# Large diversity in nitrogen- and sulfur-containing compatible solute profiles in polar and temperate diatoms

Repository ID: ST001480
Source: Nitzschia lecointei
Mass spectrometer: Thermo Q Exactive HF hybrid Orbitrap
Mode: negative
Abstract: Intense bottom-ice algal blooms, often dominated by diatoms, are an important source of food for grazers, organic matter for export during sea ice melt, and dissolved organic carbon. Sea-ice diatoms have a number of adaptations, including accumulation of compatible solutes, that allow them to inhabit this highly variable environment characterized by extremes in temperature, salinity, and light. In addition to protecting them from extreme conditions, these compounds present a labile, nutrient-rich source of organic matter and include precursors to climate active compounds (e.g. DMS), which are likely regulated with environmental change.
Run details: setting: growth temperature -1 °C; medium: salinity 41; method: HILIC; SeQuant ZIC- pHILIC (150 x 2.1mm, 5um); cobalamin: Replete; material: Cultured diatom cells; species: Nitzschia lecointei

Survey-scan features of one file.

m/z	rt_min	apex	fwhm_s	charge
83.024	11.40	1.4e6	10	-
65.013	11.40	8.4e5	7	-
91.029	11.40	7.8e5	21	-
61.000	11.45	1.2e6	18	-
104.034	11.45	1.0e6	9	-
346.056	11.46	1.4e6	20	-
60.983	11.48	1.1e6	8	-
351.041	11.49	1.3e6	20	1
319.100	11.52	1.0e6	14	1
171.006	11.55	1.6e7	13	-
78.958	11.55	1.3e6	12	-
318.096	11.57	1.2e7	12	-
256.096	11.57	4.4e6	13	1
61.000	11.58	1.2e6	30	-
197.022	11.60	4.0e6	13	-
403.149	11.61	1.9e6	10	1
106.040	11.62	1.0e7	4	1
317.055	11.62	6.8e6	15	-
107.035	11.62	2.6e6	8	-
109.040	11.62	2.2e6	4	-
91.029	11.62	1.5e6	4	-
132.056	11.62	1.4e6	10	-
145.051	11.62	1.4e6	4	-
65.013	11.62	1.2e6	4	-
92.024	11.62	9.8e5	4	-
68.013	11.62	9.3e5	4	-
105.045	11.62	8.1e5	4	-
136.051	11.62	7.9e5	4	-
82.029	11.62	7.6e5	4	-
120.056	11.62	7.6e5	13	-
146.045	11.64	5.7e7	14	1
128.034	11.64	8.1e6	13	1
102.055	11.64	7.4e6	14	1
60.983	11.68	1.2e6	14	-
329.031	11.70	1.2e6	13	1
214.048	11.80	4.2e6	11	1
145.051	11.80	8.2e5	6	-
61.987	11.85	2.6e6	13	-
132.029	11.87	2.1e7	13	1
88.039	11.87	2.3e6	12	-
242.080	11.91	3.1e6	11	1
101.023	11.91	1.0e6	5	-
60.983	11.93	1.3e6	7	-
147.029	11.93	1.1e6	14	-
145.013	11.99	4.7e6	10	1
101.023	11.99	1.8e6	8	1
171.015	11.99	1.5e6	10	-
121.043	12.00	7.7e6	10	1
117.018	12.00	3.1e6	11	1
167.996	12.00	1.4e6	11	-
61.987	12.02	2.5e6	4	-
60.983	12.04	1.2e6	17	-
61.987	12.10	2.7e6	8	-
61.001	12.10	1.2e6	19	-
106.040	12.13	4.3e6	13	-
107.035	12.13	1.4e6	13	-
193.071	12.23	7.5e6	14	1
60.983	12.24	1.0e6	5	-
175.061	12.24	9.2e5	13	-
61.987	12.29	3.0e6	17	-
107.035	12.31	1.5e6	8	-
60.983	12.31	1.2e6	22	-
165.019	12.34	2.1e6	13	1
323.029	12.34	9.4e5	14	-
60.983	12.47	9.9e5	7	-
106.040	12.48	5.6e6	10	1
107.035	12.48	1.7e6	7	-
109.040	12.48	1.5e6	11	-
145.051	12.48	8.1e5	7	-
83.024	12.50	1.7e6	10	-
61.001	12.53	9.2e5	11	-
133.013	12.55	2.4e6	16	1
60.967	12.61	9.3e5	10	-
106.040	12.66	3.8e6	7	-
94.979	12.66	3.6e6	40	-
74.993	12.67	1.3e6	152	-
61.001	12.67	1.3e6	32	-
60.983	12.75	1.2e6	16	-
333.059	12.75	7.9e5	11	-
90.970	12.78	9.1e5	109	-
106.040	12.80	1.2e7	4	1
107.035	12.80	3.9e6	4	-
109.040	12.80	3.0e6	3	-
65.013	12.80	2.4e6	4	-
83.024	12.80	2.4e6	6	-
132.056	12.80	2.3e6	4	-
91.029	12.80	2.1e6	3	-
145.051	12.80	1.5e6	4	-
131.035	12.80	1.4e6	4	-
92.024	12.80	1.2e6	4	-
105.045	12.80	1.2e6	4	-
148.051	12.80	1.2e6	4	-
136.051	12.80	1.1e6	4	-
66.009	12.80	1.1e6	5	-
120.056	12.80	1.1e6	4	-
121.051	12.80	1.1e6	4	-
163.062	12.80	1.0e6	4	-
130.040	12.80	9.5e5	4	-
134.035	12.80	9.4e5	4	-
122.035	12.80	9.2e5	4	-
90.009	12.80	9.2e5	5	-
171.067	12.80	8.7e5	4	-
118.040	12.80	8.6e5	4	-
133.051	12.80	7.7e5	5	-
68.013	12.80	7.7e5	6	-
82.040	12.80	7.6e5	4	-
61.987	12.83	2.8e6	19	-
61.001	12.89	1.2e6	21	-
109.040	12.92	1.5e6	4	-
415.146	12.95	1.4e7	12	1
213.078	12.96	4.8e6	705	-
478.142	12.96	1.4e6	14	1
60.983	12.96	1.0e6	12	-
60.983	13.01	1.1e6	17	-
171.991	13.04	1.1e6	11	-
60.983	13.07	9.2e5	5	-
302.147	13.14	8.1e5	12	-
273.157	13.19	1.4e6	12	1
302.167	13.22	6.0e6	14	-
603.334	13.22	1.2e6	11	1
301.163	13.27	5.4e7	14	-
259.141	13.27	1.2e6	13	1
399.131	13.28	2.0e6	12	1
61.000	13.31	1.2e6	17	-
60.983	13.34	1.1e6	11	-
94.979	13.37	2.6e6	7	-
60.967	13.40	8.0e5	6	-
140.976	13.42	1.1e7	8	-
95.983	13.42	7.0e6	8	-
106.040	13.45	6.2e6	16	-
107.035	13.45	1.7e6	8	-
497.098	13.49	8.7e5	9	-
60.967	13.51	9.0e5	10	-
61.017	13.51	7.7e5	4	-
107.035	13.52	1.7e6	7	-
83.024	13.52	1.6e6	5	-
65.013	13.52	7.8e5	4	-
216.897	13.54	1.6e6	24	-
96.976	13.55	2.4e6	15	-
61.001	13.55	1.3e6	30	-
174.937	13.57	1.1e6	18	-
96.909	13.57	1.1e6	18	-
97.009	13.57	8.1e5	17	-
97.958	13.58	1.4e7	16	-
195.926	13.58	4.7e6	15	-
216.909	13.58	4.5e6	17	-
292.895	13.58	1.5e6	11	-
96.959	13.60	1.7e9	16	1
194.927	13.60	2.8e8	16	1
79.956	13.60	8.7e6	15	-
314.865	13.60	7.0e6	16	1
96.713	13.60	1.2e6	8	-
96.941	13.63	2.5e6	15	-
330.842	13.63	1.7e6	15	-
60.983	13.63	1.1e6	12	-
61.996	13.63	1.0e6	702	-
96.870	13.63	8.3e5	15	-
196.931	13.65	4.6e6	16	-
176.916	13.65	3.1e6	16	-
97.206	13.65	1.3e6	11	-
128.034	13.69	1.4e6	20	-
96.977	13.74	1.5e6	7	-
60.992	13.77	7.0e8	705	1
60.008	13.79	2.0e6	640	-
61.017	13.82	8.1e5	7	-
136.939	13.83	2.1e6	30	-
60.983	13.83	1.3e6	36	-
118.941	13.83	1.2e6	13	-
83.024	13.88	1.5e6	4	-
106.040	13.90	1.0e7	7	-
65.013	13.90	1.5e6	8	-
88.987	13.91	3.6e6	20	-
212.075	13.99	4.6e7	705	-
62.996	13.99	7.5e6	704	-
80.964	14.01	8.6e5	40	-
191.019	14.02	7.4e6	12	1
61.987	14.12	1.9e6	6	-
132.056	14.12	1.3e6	17	-
148.051	14.12	7.6e5	7	-
106.040	14.13	7.8e6	16	-
107.035	14.13	2.6e6	12	1
65.013	14.13	1.7e6	6	-
145.051	14.13	1.2e6	7	-
131.035	14.13	8.7e5	6	-
109.040	14.18	2.0e6	16	-
92.024	14.18	9.1e5	18	-
194.927	14.23	8.1e6	4	-
94.979	14.33	2.1e6	4	-
61.987	14.39	2.3e6	177	-
94.979	14.44	2.2e6	15	-
131.035	14.44	9.8e5	5	-
105.045	14.44	9.6e5	9	-
120.056	14.44	9.2e5	9	-
130.040	14.44	7.5e5	8	-
61.000	14.58	1.3e6	30	-
94.979	14.63	2.2e6	6	-
60.983	14.63	1.1e6	14	-
94.979	14.77	2.0e6	7	-
106.040	14.80	1.1e7	6	-
107.035	14.80	3.4e6	8	-
109.040	14.80	2.8e6	6	-
91.029	14.80	1.8e6	7	-
65.013	14.80	1.7e6	4	-
68.013	14.80	1.2e6	5	-
136.051	14.80	1.1e6	4	-
82.029	14.80	1.0e6	4	-
122.035	14.80	1.0e6	4	-
148.051	14.80	9.8e5	6	-
92.024	14.80	9.6e5	6	-
134.035	14.80	8.7e5	4	-
120.056	14.80	8.6e5	8	-
163.062	14.80	8.4e5	7	-
121.051	14.80	8.0e5	8	-
60.983	14.82	1.2e6	6	-
116.927	14.85	1.2e6	82	-
131.035	14.87	7.8e5	8	-
94.979	14.91	2.0e6	12	-
61.000	14.96	1.3e6	33	-
60.983	15.04	1.1e6	9	-
94.979	15.09	1.9e6	15	-
106.040	15.12	9.4e6	8	1
107.035	15.12	3.3e6	12	-
109.040	15.12	2.7e6	8	1
65.013	15.12	1.4e6	7	-
145.051	15.12	1.2e6	8	-
148.051	15.12	9.2e5	7	-
131.035	15.12	8.7e5	7	-
82.029	15.12	8.5e5	11	-
60.983	15.21	1.2e6	20	-
61.001	15.26	1.3e6	24	-
83.024	15.29	2.8e6	4	-
132.056	15.29	1.7e6	7	1
145.051	15.29	1.4e6	4	-
65.013	15.29	1.2e6	4	-
68.013	15.29	1.2e6	4	-
120.056	15.29	9.4e5	4	-
92.024	15.29	9.1e5	4	-
136.051	15.29	8.8e5	5	-
60.983	15.31	1.2e6	7	-
94.979	15.32	1.9e6	130	-
61.001	15.49	1.2e6	11	-
209.009	15.54	1.6e6	11	1
165.019	15.56	8.6e5	13	1
109.040	15.61	2.5e6	11	-
60.983	15.64	1.3e6	27	-
120.056	15.64	8.8e5	8	-
92.024	15.75	8.7e5	12	-
107.035	15.87	3.2e6	11	-
132.056	15.87	1.8e6	31	-
145.051	15.87	1.2e6	8	-
131.035	15.87	1.2e6	6	-
90.009	15.87	1.0e6	4	-
130.040	15.87	8.9e5	5	-
118.040	15.87	8.7e5	4	-
105.045	15.87	8.4e5	8	-
121.051	15.87	8.0e5	9	-
60.983	15.91	1.3e6	11	-
60.983	16.20	1.0e6	13	-
61.001	16.22	9.5e5	7	-
60.983	16.23	1.4e6	22	-
61.001	16.31	1.3e6	47	-
61.000	16.42	1.2e6	35	-
60.982	16.42	1.1e6	6	-
106.040	16.45	9.8e6	22	-
107.035	16.45	3.8e6	14	1
65.013	16.45	1.7e6	6	-
145.051	16.45	1.5e6	19	-
131.035	16.45	1.1e6	7	-
121.051	16.45	8.7e5	14	-
66.009	16.45	8.2e5	7	-
136.051	16.45	8.0e5	9	-
91.029	16.48	1.7e6	22	-
60.984	16.55	8.8e5	8	-
83.024	16.62	3.2e6	6	-
109.040	16.62	3.1e6	14	-
65.013	16.62	2.4e6	4	-
68.013	16.62	1.4e6	4	-
92.024	16.62	1.3e6	4	-
122.035	16.62	1.1e6	4	-
136.051	16.62	1.1e6	4	-
82.029	16.62	1.0e6	4	-
163.062	16.62	9.3e5	15	-
82.040	16.62	8.5e5	4	-
108.019	16.62	7.8e5	6	-
65.013	16.83	1.1e6	4	-
60.983	16.92	1.2e6	8	-
74.993	16.98	1.9e6	202	-
60.983	16.98	1.1e6	11	-
61.001	17.06	1.1e6	10	-
60.983	17.09	9.4e5	8	-
90.970	17.14	1.2e6	199	-
65.013	17.17	7.9e5	6	-
60.983	17.20	1.2e6	17	-
106.040	17.25	1.1e7	6	-
132.056	17.25	2.2e6	9	-
60.983	17.25	1.3e6	17	-
61.000	17.25	1.3e6	57	-
92.024	17.25	1.2e6	4	-
120.056	17.25	1.2e6	4	-
134.035	17.25	1.0e6	4	-
105.045	17.25	1.0e6	7	-
148.051	17.25	1.0e6	4	-
82.029	17.25	9.7e5	4	-
163.062	17.25	9.2e5	4	-
130.040	17.25	8.9e5	4	-
136.051	17.25	8.8e5	5	-
122.035	17.25	8.6e5	7	-
131.035	17.25	8.6e5	7	-
150.066	17.25	8.1e5	4	-
96.959	17.39	2.0e6	38	-
145.051	17.44	1.2e6	7	-
82.029	17.46	7.7e5	8	-
65.013	17.63	1.9e6	6	-
145.051	17.63	1.4e6	7	-
122.035	17.63	9.7e5	4	-
136.051	17.63	9.6e5	10	-
148.051	17.63	8.9e5	15	-
65.997	17.63	8.2e5	7	-
60.983	17.64	1.1e6	11	-
60.983	17.73	1.1e6	7	-
96.959	17.93	1.7e6	9	-
61.000	17.96	1.3e6	58	-
106.040	17.98	1.1e7	5	1
107.035	17.98	3.8e6	5	-
109.040	17.98	3.5e6	5	1
83.024	17.98	3.5e6	4	-
65.013	17.98	2.3e6	4	-
91.029	17.98	1.9e6	5	-
132.056	17.98	1.8e6	8	-
145.051	17.98	1.7e6	4	-
92.024	17.98	1.5e6	4	-
68.013	17.98	1.4e6	4	-
122.035	17.98	1.4e6	4	-
136.051	17.98	1.3e6	4	-
66.009	17.98	1.3e6	7	-
148.051	17.98	1.3e6	5	-
134.035	17.98	1.1e6	4	-
120.056	17.98	1.1e6	4	-
130.040	17.98	9.7e5	4	-
105.045	17.98	8.8e5	8	-
163.062	17.98	8.5e5	8	-
82.029	17.98	8.2e5	4	-
108.019	17.98	7.8e5	4	-
131.035	17.99	8.9e5	4	-
60.983	18.01	1.1e6	6	-
96.959	18.07	1.6e6	4	-
61.001	18.12	1.2e6	14	-
106.040	18.18	6.0e6	8	-
90.970	18.20	1.5e6	63	-
106.040	18.34	6.0e6	19	-
96.959	18.48	1.7e6	46	-
90.970	18.48	1.5e6	60	-
60.983	18.48	1.3e6	15	-
60.983	18.57	1.3e6	10	-
68.013	18.62	1.1e6	5	-
94.979	18.63	1.4e6	164	-
61.000	18.63	1.2e6	21	-
61.001	18.75	1.2e6	14	-
173.104	18.77	6.4e6	31	-
131.082	18.77	1.8e6	31	1
60.983	18.80	1.3e6	14	-
60.983	18.90	1.3e6	15	-
60.967	18.93	8.5e5	4	-
156.012	18.96	9.1e6	720	-
121.051	18.96	7.6e5	14	-
61.000	18.99	1.3e6	26	-
96.959	19.03	1.5e6	19	-
60.983	19.06	1.3e6	11	-
74.993	19.24	2.1e6	134	-
60.967	19.29	8.3e5	4	-
96.959	19.35	1.5e6	6	-
60.983	19.38	1.3e6	13	-
60.983	19.46	1.1e6	16	-
106.040	19.53	1.0e7	4	1
83.024	19.53	4.2e6	4	-
107.035	19.53	3.3e6	5	-
65.013	19.53	2.0e6	4	-
68.013	19.53	1.9e6	4	-
145.051	19.53	1.4e6	4	-
136.051	19.53	1.4e6	4	-
122.035	19.53	1.2e6	4	-
92.024	19.53	1.2e6	4	-
66.009	19.53	1.2e6	4	-
82.029	19.53	1.1e6	4	-
131.035	19.53	1.1e6	4	-
105.045	19.53	1.0e6	4	-
134.035	19.53	1.0e6	4	-
120.056	19.53	9.6e5	4	-
95.024	19.53	8.9e5	4	-
107.024	19.53	8.4e5	4	-
110.035	19.53	8.3e5	4	-
65.997	19.53	8.0e5	5	-
121.051	19.53	7.9e5	4	-
130.040	19.53	7.7e5	4	-
124.051	19.53	7.7e5	4	-
60.967	19.63	9.1e5	7	-
60.983	19.75	1.2e6	8	-
65.013	19.85	1.3e6	4	-
60.983	19.85	1.1e6	18	-
60.983	19.91	1.3e6	8	-
